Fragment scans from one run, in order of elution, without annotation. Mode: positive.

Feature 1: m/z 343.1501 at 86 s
m/z 77.0067 [3], 105.0331 [20], 161.7952 [4], 163.0742 [100], 164.0771 [11], 186.9141 [2], 195.9793 [4], 200.8958 [2], 213.9781 [3], 219.0297 [3], 262.0286 [2], 262.1432 [3], 267.0668 [3], 291.0428 [3], 336.9918 [2].

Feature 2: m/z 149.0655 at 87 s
m/z 105.0337 [100], 106.0359 [22], 122.0185 [20], 126.0384 [18], 131.8642 [17], 132.0052 [22], 134.8401 [11], 140.9578 [12], 145.9866 [14], 146.0165 [11].

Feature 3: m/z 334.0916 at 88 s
m/z 76.0212 [2], 83.0855 [3], 95.1195 [2], 101.0461 [3], 105.0328 [8], 106.0375 [3], 113.1355 [2], 117.0542 [2], 135.0013 [2], 148.9610 [3], 149.0594 [100], 150.0607 [16], 151.0924 [2], 163.0747 [2], 164.9821 [2], 165.9736 [2], 186.9216 [2], 229.9898 [2], 236.9715 [2], 242.9281 [3], 267.0515 [3], 277.0933 [2], 281.0452 [2], 283.0419 [2], 315.1247 [2], 317.1626 [1], 329.0266 [2].

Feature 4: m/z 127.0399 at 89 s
m/z 83.0527 [6], 83.0887 [5], 84.9589 [37], 85.0410 [5], 86.9535 [7], 98.0323 [6], 102.9665 [5], 108.0467 [6], 127.0388 [100].

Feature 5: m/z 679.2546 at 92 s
m/z 80.9429 [4], 259.0838 [5], 263.0763 [3], 274.8272 [3], 278.9261 [2], 298.0589 [4], 332.8199 [4], 337.0533 [3], 337.1037 [56], 338.1056 [12], 346.9451 [3], 363.9647 [3], 364.9549 [3], 365.0450 [3], 365.0854 [3], 365.1351 [100], 366.1374 [14], 366.9048 [3], 367.1327 [5], 380.3377 [4], 447.1837 [3], 506.9076 [3], 530.0948 [3], 534.8924 [5], 580.0382 [4], 590.9402 [3], 615.0634 [3], 648.4806 [5].

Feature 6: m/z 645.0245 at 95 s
m/z 106.0369 [22], 149.0562 [24], 187.0215 [33], 210.8964 [21], 249.0335 [20], 278.9052 [35], 309.1363 [23], 315.1341 [34], 337.1090 [75], 340.9710 [23], 352.1888 [19], 352.7859 [29], 383.4357 [28], 407.0570 [41], 415.9672 [19], 416.0163 [24], 422.2256 [19], 452.0570 [22], 493.9109 [22], 494.8681 [25], 527.3655 [37], 540.9607 [32], 542.1023 [23], 580.4265 [24], 602.0247 [55], 627.9856 [28], 642.0049 [28], 645.0281 [100].

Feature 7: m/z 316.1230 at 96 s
m/z 105.0335 [12], 149.0585 [100], 149.1120 [1], 150.0644 [13].

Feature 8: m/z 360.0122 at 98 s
m/z 138.9843 [6], 163.0401 [9], 163.0751 [100], 164.0813 [12], 175.0109 [5], 177.9902 [7], 179.0945 [4], 192.8940 [6], 197.0736 [12], 222.1130 [6], 236.8848 [10], 242.9789 [5], 246.8633 [4], 267.0010 [9], 286.0663 [6], 290.8570 [6], 336.8515 [4], 337.2047 [5], 341.8138 [8], 358.1566 [6].

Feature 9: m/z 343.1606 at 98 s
m/z 95.0849 [6], 105.0329 [23], 105.1378 [4], 106.0364 [4], 120.0523 [4], 144.0800 [3], 149.0531 [3], 155.1086 [5], 163.0753 [100], 164.0801 [15], 165.0728 [3], 173.0130 [4], 190.1289 [3], 203.0210 [3], 228.2675 [5], 256.9808 [6], 260.9738 [3], 277.0874 [4], 292.1069 [5], 325.0792 [3], 327.1610 [3].

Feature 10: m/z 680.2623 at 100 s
m/z 126.8431 [3], 164.0240 [4], 203.0494 [3], 243.0963 [2], 336.1500 [2], 337.1057 [56], 338.1044 [4], 348.9733 [3], 365.0399 [3], 365.1367 [100], 366.1354 [20], 367.1376 [4], 369.0293 [3], 374.9341 [2], 377.0228 [3], 420.8100 [2], 441.1632 [2], 459.9373 [3], 477.9939 [2], 500.5216 [4], 501.0041 [2], 561.0101 [3], 562.5489 [3], 570.4465 [2], 576.9377 [2], 611.9692 [4], 615.7943 [2], 641.0116 [2].

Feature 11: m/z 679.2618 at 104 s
m/z 75.0443 [4], 228.0583 [3], 246.9586 [3], 287.8637 [3], 291.9188 [3], 326.0668 [3], 337.0604 [5], 337.1050 [42], 338.0611 [3], 338.1065 [12], 342.0569 [3], 363.1347 [3], 365.1356 [100], 366.1399 [14], 374.2521 [3], 374.9553 [4], 379.8833 [3], 395.0508 [5], 400.9353 [3], 438.9798 [4], 443.7361 [3], 447.9898 [4], 472.3067 [4], 499.9377 [4], 546.0546 [4], 622.0292 [3], 625.5701 [3], 677.1668 [3].

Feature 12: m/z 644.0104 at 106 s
m/z 139.0388 [5], 149.0596 [13], 204.0897 [10], 215.0193 [5], 237.0792 [4], 254.9220 [5], 312.0926 [5], 320.0330 [5], 332.1418 [5], 337.0872 [5], 381.1631 [5], 445.0734 [4], 471.0092 [6], 484.1319 [7], 485.0738 [5], 497.0912 [5], 500.9907 [5], 528.0712 [5], 555.1421 [5], 558.9360 [6], 568.9696 [5], 574.5169 [5], 601.9993 [5], 602.0471 [8], 603.0142 [4], 622.0460 [10], 641.0089 [8], 644.0095 [100].

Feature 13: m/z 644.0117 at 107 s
m/z 149.0592 [14], 192.9940 [4], 208.0674 [5], 246.0472 [6], 249.9204 [6], 265.1078 [4], 274.9575 [4], 282.1169 [4], 310.9519 [4], 315.1305 [7], 326.9883 [5], 386.9492 [5], 417.1569 [4], 440.9114 [5], 491.9487 [5], 505.0261 [4], 532.9748 [4], 537.0759 [4], 548.9376 [5], 560.1324 [4], 571.6533 [4], 580.9106 [4], 602.0430 [4], 622.0303 [4], 640.3652 [4], 640.7773 [5], 641.1828 [5], 644.0149 [100].

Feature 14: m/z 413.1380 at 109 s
m/z 100.1112 [17], 126.0538 [8], 136.0608 [49], 148.0591 [9], 149.0569 [15], 162.0377 [27], 163.0396 [7], 165.1234 [8], 177.0066 [6], 184.0269 [9], 185.0476 [11], 204.0901 [6], 219.0240 [8], 229.1521 [6], 230.1591 [7], 256.9470 [6], 266.9873 [9], 268.1042 [6], 281.0985 [100], 282.1004 [15], 316.9964 [10], 334.0890 [17], 335.1864 [7], 347.3950 [6], 353.0740 [9], 360.8662 [5], 381.9962 [9], 407.0162 [7].

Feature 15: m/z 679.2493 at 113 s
m/z 116.0695 [3], 204.0865 [2], 227.1029 [2], 244.0921 [2], 307.0880 [2], 310.0677 [3], 337.0529 [4], 337.1051 [49], 338.1118 [14], 348.8352 [2], 365.1357 [100], 365.9801 [3], 366.1405 [29], 367.1448 [2], 387.9156 [2], 444.4481 [2], 461.1203 [3], 461.5125 [3], 477.9873 [2], 490.2798 [3], 549.7214 [3], 553.6570 [2], 560.6414 [2], 599.1203 [4], 622.0272 [3], 623.0453 [2], 635.7293 [2], 657.9672 [3].

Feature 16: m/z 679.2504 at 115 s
m/z 267.9409 [3], 270.8949 [2], 271.7315 [3], 303.3181 [3], 316.9291 [3], 335.0720 [3], 337.0072 [2], 337.1080 [54], 338.1095 [14], 338.8503 [2], 365.1352 [100], 366.1406 [16], 367.1003 [2], 368.6961 [3], 389.0881 [3], 405.0285 [3], 412.9979 [3], 413.0855 [3], 468.1206 [3], 483.7936 [2], 488.0191 [3], 500.4540 [4], 541.1915 [2], 549.1805 [2], 601.9594 [3], 616.2361 [4], 660.7782 [3], 674.8525 [2].

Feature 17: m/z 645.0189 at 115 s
m/z 138.0506 [17], 141.1003 [15], 149.0596 [100], 150.0522 [14], 175.0813 [15], 268.9837 [25], 285.0879 [17], 288.8792 [17], 296.8660 [15], 299.9887 [19], 307.1335 [14], 308.9415 [15], 322.9778 [16], 328.1415 [21], 337.1053 [60], 391.0933 [13], 403.0848 [13], 489.4203 [22], 499.1353 [13], 523.8741 [13], 524.9885 [17], 544.9713 [15], 572.1301 [13], 593.3066 [23], 598.9852 [20], 622.0306 [14], 626.5521 [15], 645.0202 [74].

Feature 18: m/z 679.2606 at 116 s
m/z 250.8960 [3], 326.9053 [3], 336.6722 [4], 337.1041 [74], 339.1097 [6], 346.9469 [3], 359.0146 [6], 365.1387 [100], 366.1399 [36], 367.1385 [5], 371.1471 [4], 375.0229 [3], 383.0989 [4], 406.1663 [4], 411.0502 [3], 416.8130 [4], 424.5065 [4], 465.5681 [5], 496.7690 [5], 498.5185 [4], 514.8500 [3], 522.4733 [3], 537.6566 [3], 539.8640 [4], 568.4218 [5], 633.1855 [4], 641.0151 [5], 675.8478 [4].

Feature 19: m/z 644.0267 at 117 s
m/z 149.0675 [85], 228.0975 [56], 239.1067 [49], 247.0478 [59], 257.1796 [98], 291.1009 [51], 315.1229 [46], 316.9423 [59], 329.9614 [51], 331.9742 [54], 334.0548 [46], 334.3025 [49], 337.0990 [54], 338.1117 [76], 354.0218 [46], 369.8209 [54], 441.9767 [66], 480.8763 [90], 487.9799 [56], 499.2618 [49], 509.4631 [56], 517.7213 [78], 517.9638 [49], 552.8314 [90], 560.9486 [68], 568.9516 [59], 640.9915 [100], 641.5081 [98].

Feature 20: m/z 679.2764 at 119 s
m/z 157.0755 [3], 158.9090 [2], 184.0647 [2], 213.1250 [4], 228.9567 [2], 243.0969 [4], 327.0781 [3], 337.1007 [40], 338.1032 [8], 364.1687 [2], 364.9359 [3], 365.0901 [9], 365.1364 [100], 366.1362 [22], 475.1031 [3], 524.0558 [3], 538.0475 [3], 545.1647 [4], 561.9102 [3], 579.0355 [2], 580.0012 [2], 590.6464 [3], 593.0489 [3], 633.0826 [2], 645.0005 [3], 654.1214 [2], 675.8707 [3], 676.8069 [3].

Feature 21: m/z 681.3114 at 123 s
m/z 136.9740 [3], 138.0573 [2], 187.0777 [2], 204.0917 [4], 266.1508 [3], 284.9905 [2], 287.0641 [3], 305.1395 [2], 337.1046 [39], 338.1039 [12], 339.1158 [4], 363.2108 [2], 365.0585 [4], 365.1360 [100], 366.1379 [25], 367.1407 [8], 467.0798 [3], 478.8858 [3], 486.2179 [3], 490.1415 [3], 507.1321 [2], 511.9734 [2], 518.0565 [2], 581.9966 [2], 584.3859 [4], 584.4314 [2], 598.0404 [3], 622.0302 [4].

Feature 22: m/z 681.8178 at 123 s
m/z 75.0429 [3], 138.0537 [3], 169.2010 [3], 204.0869 [5], 274.1478 [3], 288.3604 [3], 317.0000 [3], 337.0436 [6], 337.1064 [44], 338.1102 [10], 353.0072 [3], 365.0401 [4], 365.1359 [100], 366.1406 [19], 368.1408 [6], 373.0566 [4], 405.0020 [3], 412.0770 [6], 440.0211 [3], 462.2682 [3], 486.2231 [10], 494.7315 [4], 498.8731 [3], 527.2587 [9], 582.9787 [4], 594.6766 [4], 615.2658 [3], 622.0144 [3].

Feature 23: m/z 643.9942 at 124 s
m/z 149.0589 [100], 164.8956 [26], 197.0067 [22], 215.0230 [27], 227.0180 [31], 232.0797 [23], 242.9288 [22], 254.9362 [39], 298.1634 [24], 315.1215 [37], 316.9017 [28], 335.1071 [27], 337.0826 [27], 347.1117 [30], 352.2034 [31], 386.0985 [33], 453.1024 [32], 464.9164 [27], 472.0597 [32], 484.4644 [27], 498.9994 [27], 511.0730 [25], 511.9142 [25], 515.5682 [30], 515.9462 [23], 518.8348 [26], 641.5068 [29], 641.9843 [29].

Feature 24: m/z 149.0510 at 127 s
m/z 78.0412 [7], 105.0104 [6], 105.0340 [100], 130.0888 [8], 146.0344 [9].

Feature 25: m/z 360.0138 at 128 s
m/z 159.9755 [7], 162.9558 [7], 163.0730 [100], 163.1478 [7], 164.0808 [14], 169.1240 [7], 175.0697 [7], 184.9965 [6], 215.1087 [7], 215.9227 [7], 223.0779 [8], 229.1469 [6], 235.9790 [13], 249.0845 [8], 257.0705 [8], 301.9371 [10], 306.0986 [11], 314.8623 [10], 324.0540 [16], 334.0774 [6].

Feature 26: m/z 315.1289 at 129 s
m/z 105.0331 [10], 148.8660 [1], 149.0592 [100], 150.0631 [11].

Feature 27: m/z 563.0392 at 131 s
m/z 108.0460 [8], 152.8476 [10], 156.0020 [7], 221.1169 [7], 246.1924 [11], 250.0056 [7], 263.0766 [7], 274.0574 [8], 278.1897 [11], 290.0133 [9], 293.0135 [100], 294.0164 [21], 295.9193 [8], 313.0240 [12], 337.0768 [8], 337.1047 [9], 345.0069 [15], 360.0359 [8], 363.0121 [20], 385.9836 [9], 442.9022 [10], 453.1382 [7], 460.5345 [11], 463.0924 [9], 471.0407 [7], 485.2174 [8], 512.0613 [9], 561.1714 [8].

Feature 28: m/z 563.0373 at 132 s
m/z 156.0148 [8], 179.0002 [7], 195.0628 [5], 211.0605 [5], 215.0143 [6], 256.0955 [7], 258.9761 [8], 292.9556 [5], 293.0107 [100], 294.0185 [22], 297.0308 [5], 310.0216 [6], 311.0228 [7], 325.9230 [5], 345.9948 [5], 346.8117 [5], 363.0163 [15], 371.4362 [6], 378.8868 [9], 423.0071 [6], 424.7167 [7], 458.0217 [5], 459.0800 [5], 473.0106 [7], 479.0955 [5], 523.0751 [5], 529.0415 [7], 529.1357 [6].

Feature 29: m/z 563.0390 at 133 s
m/z 116.0289 [6], 118.0230 [7], 199.0488 [5], 206.1051 [9], 249.1434 [7], 261.0516 [6], 262.9259 [7], 271.0327 [7], 293.0127 [100], 294.0135 [17], 296.6808 [6], 318.9469 [7], 337.1120 [9], 346.9881 [6], 357.9533 [5], 362.9734 [6], 363.0109 [10], 410.9778 [5], 427.9620 [5], 430.8616 [7], 462.9754 [6], 464.9453 [8], 478.0524 [10], 484.0322 [6], 485.0413 [6], 498.8551 [6], 500.0157 [7], 533.4916 [7].

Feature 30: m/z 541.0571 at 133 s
m/z 116.0227 [4], 117.0270 [4], 120.0578 [7], 136.0766 [4], 156.0125 [31], 156.9965 [4], 181.0906 [4], 187.0604 [5], 191.0125 [5], 215.0307 [4], 245.9299 [5], 251.0887 [6], 270.9971 [4], 271.0300 [100], 272.0301 [16], 273.0311 [15], 310.1743 [4], 344.9995 [6], 355.2225 [4], 395.0800 [4], 403.9782 [4], 406.1933 [4], 419.0380 [4], 447.9661 [4], 454.5308 [4], 456.1237 [5], 487.5208 [11], 527.9039 [4].

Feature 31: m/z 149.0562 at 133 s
m/z 77.0379 [1], 88.0220 [2], 102.0539 [1], 105.0325 [13], 106.0367 [1], 120.0463 [1], 122.0125 [2], 130.0849 [1], 131.9288 [1], 132.0014 [1], 144.9828 [1], 149.0594 [100].

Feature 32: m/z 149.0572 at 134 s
m/z 77.0386 [3], 85.0516 [3], 90.9340 [2], 95.0521 [2], 105.0329 [30], 105.9618 [3], 106.0335 [4], 107.0462 [2], 130.0684 [2], 131.9982 [2], 149.0593 [100].

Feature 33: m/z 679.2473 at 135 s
m/z 84.0457 [3], 163.0745 [3], 178.9982 [3], 188.0730 [3], 197.0096 [3], 205.0887 [5], 261.0559 [3], 276.0022 [3], 303.9779 [3], 337.1017 [65], 338.1099 [16], 365.1367 [100], 366.0872 [3], 366.1416 [25], 367.1391 [6], 374.1352 [3], 377.9208 [3], 397.0679 [3], 407.2066 [3], 429.8986 [4], 448.0452 [4], 471.1404 [3], 521.6349 [3], 544.1558 [3], 556.8099 [3], 596.0054 [3], 605.6196 [3], 676.3002 [3].

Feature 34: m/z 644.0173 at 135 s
m/z 133.0598 [9], 149.0620 [10], 191.9603 [5], 229.9571 [5], 256.9380 [5], 263.0484 [5], 263.0716 [7], 278.9643 [8], 327.9863 [7], 332.9852 [6], 333.1994 [6], 337.1315 [6], 345.0015 [5], 363.2815 [9], 484.7421 [6], 485.0987 [7], 487.5932 [7], 516.7519 [6], 518.0155 [5], 519.1723 [6], 545.0544 [8], 547.5540 [7], 581.2717 [5], 597.6202 [8], 622.0115 [8], 631.1368 [20], 641.5176 [13], 644.0108 [100].

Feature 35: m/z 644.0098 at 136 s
m/z 176.0396 [5], 197.1061 [6], 204.0862 [8], 226.1217 [5], 246.9278 [5], 274.0976 [9], 306.1346 [5], 332.1409 [6], 333.2118 [6], 337.0998 [11], 365.1353 [11], 372.1371 [5], 440.0065 [6], 458.9937 [5], 459.2043 [7], 462.4944 [6], 472.9897 [7], 482.2660 [7], 483.5198 [5], 502.5684 [5], 519.1282 [5], 525.9396 [6], 569.1452 [6], 602.0173 [10], 617.9775 [7], 622.0115 [5], 641.0046 [10], 644.0120 [100].

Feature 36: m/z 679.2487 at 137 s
m/z 149.0559 [3], 215.0247 [2], 326.0099 [2], 326.1700 [2], 332.0363 [2], 337.0137 [3], 337.1061 [51], 338.1124 [8], 340.1593 [2], 352.3644 [3], 365.0439 [2], 365.1359 [100], 365.2303 [3], 366.1366 [23], 367.1382 [3], 370.1096 [2], 435.6667 [2], 445.8796 [2], 452.4162 [3], 528.2643 [2], 542.6086 [2], 548.8949 [3], 573.2433 [3], 588.8858 [2], 600.9863 [2], 622.0344 [2], 636.2310 [2], 676.2507 [2].

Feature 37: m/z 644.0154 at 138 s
m/z 149.0452 [9], 248.0742 [8], 268.9976 [14], 269.9239 [7], 280.0390 [8], 291.2060 [8], 308.0827 [8], 338.1079 [6], 366.1396 [6], 384.7139 [7], 413.9825 [7], 440.2439 [8], 453.9999 [10], 470.2499 [8], 489.0729 [7], 491.1452 [8], 502.1977 [9], 502.9250 [8], 506.8781 [11], 507.4445 [8], 514.9417 [7], 540.0031 [8], 560.2097 [7], 562.8752 [11], 581.6832 [9], 602.0456 [12], 641.9987 [10], 644.0103 [100].

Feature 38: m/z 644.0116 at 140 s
m/z 85.0287 [6], 149.0603 [18], 194.9330 [5], 230.0787 [7], 230.1172 [6], 261.9586 [6], 285.0625 [6], 315.0628 [8], 323.9483 [6], 328.1775 [6], 332.1265 [5], 337.1027 [7], 407.1001 [5], 415.1382 [10], 460.5378 [6], 496.5377 [6], 501.5307 [8], 512.9920 [5], 538.6462 [7], 549.9296 [6], 554.9811 [6], 571.1033 [8], 572.6400 [6], 602.0245 [7], 641.0131 [6], 641.5136 [10], 641.8204 [5], 644.0114 [100].

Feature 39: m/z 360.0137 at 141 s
m/z 105.0316 [21], 139.0005 [8], 145.0598 [6], 153.0938 [10], 163.0764 [100], 169.0590 [6], 195.1202 [5], 215.0007 [8], 224.9488 [9], 228.1357 [6], 232.9289 [7], 255.0481 [6], 278.8435 [7], 278.9748 [9], 295.9475 [5], 312.0233 [13], 315.1395 [6], 316.0153 [5], 320.9595 [5], 323.2016 [5], 329.9471 [6], 336.9293 [6], 338.2131 [6], 339.2184 [9].

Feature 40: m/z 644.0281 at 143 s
m/z 91.0439 [27], 149.0553 [71], 179.0065 [48], 213.0743 [36], 255.1176 [34], 257.9245 [40], 260.0182 [26], 287.0492 [24], 316.1261 [32], 337.0994 [100], 338.1121 [33], 343.1831 [35], 365.1376 [23], 374.9000 [30], 376.1774 [30], 384.9192 [24], 386.9905 [27], 395.9695 [23], 398.9186 [24], 408.9313 [32], 449.3411 [50], 537.3589 [38], 542.0062 [27], 595.2451 [24], 609.8495 [33], 641.0080 [54], 641.2773 [30], 641.5038 [28].

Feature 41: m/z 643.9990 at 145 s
m/z 149.0608 [59], 206.9291 [29], 223.0536 [42], 228.1424 [45], 228.8492 [39], 236.9643 [35], 247.0070 [35], 254.9216 [34], 291.0836 [30], 304.8654 [32], 313.9484 [45], 315.1202 [50], 337.2226 [29], 350.9011 [35], 446.8733 [36], 448.8887 [36], 450.2130 [34], 451.0432 [30], 485.3063 [42], 489.1143 [35], 531.6117 [41], 553.1932 [31], 553.9502 [31], 557.0255 [36], 581.2814 [30], 625.3127 [44], 640.9966 [100], 641.9979 [38].

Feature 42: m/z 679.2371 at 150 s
m/z 120.0796 [3], 281.0959 [4], 325.0986 [3], 336.9992 [3], 337.0377 [3], 337.1025 [54], 338.1046 [11], 339.1180 [6], 365.0909 [8], 365.1338 [100], 366.1407 [28], 367.1362 [3], 382.0828 [3], 387.1005 [3], 414.9912 [3], 458.9414 [3], 468.1845 [3], 472.1547 [3], 472.6746 [3], 498.5035 [3], 499.8701 [4], 519.5410 [3], 530.9966 [3], 563.0155 [4], 574.0507 [3], 608.2637 [3], 634.8239 [3], 640.7329 [3].

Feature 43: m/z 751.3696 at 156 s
m/z 126.0553 [20], 138.0542 [92], 144.0662 [4], 168.0633 [32], 169.0652 [4], 181.0986 [12], 186.0774 [12], 199.1068 [17], 199.1796 [4], 204.0859 [59], 205.0911 [5], 215.1372 [5], 252.9191 [4], 294.1844 [13], 312.1941 [9], 366.0521 [5], 366.1396 [100], 367.1446 [14], 426.2357 [5], 427.2271 [7], 545.2915 [31], 546.3022 [16], 547.3058 [7], 589.3568 [5], 639.5414 [5], 670.3784 [5], 670.8312 [5], 751.3732 [10].

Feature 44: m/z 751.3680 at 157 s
m/z 126.0563 [14], 138.0550 [60], 144.0625 [4], 168.0646 [46], 169.0689 [6], 171.1059 [4], 186.0750 [10], 187.0802 [4], 199.1075 [5], 199.1812 [12], 200.1126 [4], 204.0855 [49], 205.0881 [4], 227.1740 [11], 294.1688 [6], 366.1399 [100], 367.1436 [11], 426.2385 [9], 475.7241 [4], 545.2910 [26], 546.2911 [9], 589.2991 [4], 589.8193 [6], 670.3350 [6], 670.8553 [7], 671.3542 [6], 729.9388 [4], 751.3790 [9].

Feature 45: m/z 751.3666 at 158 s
m/z 126.0505 [24], 138.0531 [68], 144.0630 [10], 168.0655 [21], 204.0847 [68], 205.0876 [15], 216.0956 [12], 274.0839 [8], 294.1806 [12], 330.1826 [9], 346.8823 [8], 362.9554 [12], 366.1389 [100], 366.7442 [9], 367.1471 [22], 472.0156 [8], 477.2474 [9], 526.5540 [8], 545.2972 [25], 569.0753 [8], 590.8245 [18], 610.4650 [9], 620.9729 [8], 670.3271 [16], 670.8405 [15], 710.1434 [9], 731.2814 [14], 746.7443 [8].

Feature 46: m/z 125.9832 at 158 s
m/z 84.0466 [13], 84.9593 [100], 102.9687 [21], 111.9928 [14].

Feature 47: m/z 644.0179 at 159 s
m/z 149.0611 [29], 154.9401 [5], 162.0579 [6], 218.9639 [6], 282.1879 [6], 298.9570 [8], 329.1118 [6], 329.1512 [10], 330.1612 [5], 331.0621 [5], 331.2181 [6], 334.0764 [5], 337.1066 [6], 372.1964 [5], 426.2470 [5], 471.9397 [7], 479.1774 [5], 491.4539 [6], 517.2032 [6], 518.0549 [6], 520.8650 [5], 528.4431 [7], 533.8802 [5], 541.8214 [8], 557.9003 [6], 563.1265 [6], 641.0073 [13], 644.0165 [100].

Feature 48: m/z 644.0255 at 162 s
m/z 149.0577 [95], 192.1055 [31], 247.1069 [31], 262.1169 [32], 263.0480 [32], 293.1749 [35], 299.1444 [33], 337.1159 [36], 402.8772 [41], 412.0952 [33], 416.9495 [40], 427.1301 [32], 431.8904 [29], 461.9774 [31], 464.0589 [41], 465.1128 [31], 485.6984 [33], 503.2190 [47], 507.1333 [36], 516.6164 [35], 535.5597 [40], 548.2128 [31], 553.5960 [35], 559.4590 [33], 579.0345 [31], 597.5145 [33], 622.0212 [31], 641.0070 [100].

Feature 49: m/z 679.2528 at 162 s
m/z 86.0958 [2], 173.0803 [2], 207.1231 [3], 242.9662 [2], 246.0680 [3], 294.9191 [2], 297.9980 [3], 317.2200 [3], 336.1992 [2], 337.1057 [47], 338.1085 [4], 365.1349 [100], 366.0360 [3], 366.1400 [16], 367.1445 [7], 374.8305 [2], 387.9277 [3], 391.4577 [2], 409.1269 [3], 410.9174 [3], 419.1356 [3], 424.9589 [2], 472.1199 [2], 527.9090 [3], 596.5840 [2], 630.0847 [3], 643.9494 [2], 656.9102 [2].

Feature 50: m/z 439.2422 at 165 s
m/z 105.0360 [4], 112.0083 [5], 119.0482 [15], 137.0647 [5], 147.0161 [7], 147.0426 [100], 148.0515 [4], 149.0560 [7], 203.1169 [8], 204.1024 [67], 205.1058 [12], 216.0616 [4], 218.1112 [6], 219.1589 [4], 221.1251 [8], 271.9438 [4], 272.0120 [5], 274.1939 [11], 275.1750 [19], 285.0631 [6], 292.2016 [62], 293.2025 [10], 302.9586 [5], 399.0791 [7], 417.0824 [9], 418.0894 [4], 421.2021 [7], 439.2418 [45].

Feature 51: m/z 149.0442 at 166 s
m/z 91.0561 [7], 98.9993 [7], 105.0341 [100], 109.0432 [8], 113.8387 [8], 120.0511 [8], 130.0865 [8], 131.0042 [7], 132.0054 [8], 146.0605 [9].

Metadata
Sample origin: Homo sapiens
Mass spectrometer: impact
Study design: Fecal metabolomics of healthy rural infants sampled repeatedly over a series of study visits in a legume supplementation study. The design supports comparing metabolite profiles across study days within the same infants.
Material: feces
Time: day 18
Clinical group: healthy
Method: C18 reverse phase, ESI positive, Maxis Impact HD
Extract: ethanol-water (9:1)
Project: Malawi Legume Study
